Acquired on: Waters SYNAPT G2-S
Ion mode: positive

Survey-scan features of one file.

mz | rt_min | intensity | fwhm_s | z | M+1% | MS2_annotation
98.957 | 1.70 | 9.5e2 | 83 | - | - |
113.958 | 1.82 | 4.6e3 | 144 | - | - |
156.954 | 2.28 | 7.8e2 | 19 | - | - |
136.925 | 2.49 | 6.8e2 | 7 | - | - |
193.920 | 2.98 | 8.6e2 | 10 | - | - |
139.981 | 3.11 | 7.3e2 | 65 | - | - |
84.956 | 3.42 | 8.4e2 | 8 | - | - |
279.079 | 3.48 | 2.4e3 | 144 | - | - |
97.968 | 3.66 | 3.3e3 | 70 | 1 | 6 |
193.929 | 3.68 | 8.9e2 | 28 | - | - |
84.959 | 3.70 | 6.9e2 | 16 | - | - |
72.937 | 3.84 | 1.2e3 | 75 | - | - |
136.930 | 3.89 | 6.8e2 | 28 | - | - |
113.963 | 4.11 | 3.2e3 | 98 | - | - |
89.939 | 4.33 | 8.7e2 | 21 | - | - |
89.940 | 4.53 | 6.9e2 | 9 | - | - |
98.961 | 4.76 | 9.2e2 | 29 | - | - |
217.103 | 4.79 | 2.2e3 | 26 | - | - |
139.987 | 4.83 | 7.1e2 | 29 | - | - |
279.091 | 4.90 | 2.8e3 | 98 | - | - | C18H15OP [M+H]+
112.955 | 5.00 | 1.6e3 | 39 | - | - |
89.939 | 5.00 | 1.1e3 | 21 | - | - |
130.966 | 5.04 | 1.5e3 | 40 | - | - |
96.961 | 5.07 | 2.8e3 | 80 | - | - |
190.932 | 5.12 | 1.3e3 | 42 | - | - |
158.960 | 5.12 | 6.7e2 | 19 | - | - |
84.959 | 5.13 | 1.0e3 | 14 | - | - |
137.987 | 5.14 | 1.1e3 | 34 | - | - |
217.103 | 5.15 | 1.3e3 | 6 | 1 | 14 |
195.911 | 5.19 | 1.1e3 | 13 | - | - |
219.053 | 5.19 | 7.6e2 | 3 | - | - |
141.904 | 5.24 | 1.4e3 | 40 | - | - |
261.029 | 5.32 | 9.4e2 | 11 | 1 | 16 |
97.931 | 5.34 | 1.9e3 | 104 | - | - |
158.035 | 5.58 | 1.0e3 | 15 | - | - |
227.087 | 5.69 | 8.0e2 | 3 | - | - |
139.934 | 5.72 | 8.2e2 | 15 | - | - |
136.878 | 5.74 | 6.8e2 | 3 | - | - |
136.009 | 5.78 | 7.7e2 | 11 | - | - |
113.920 | 5.87 | 2.9e3 | 112 | - | - |
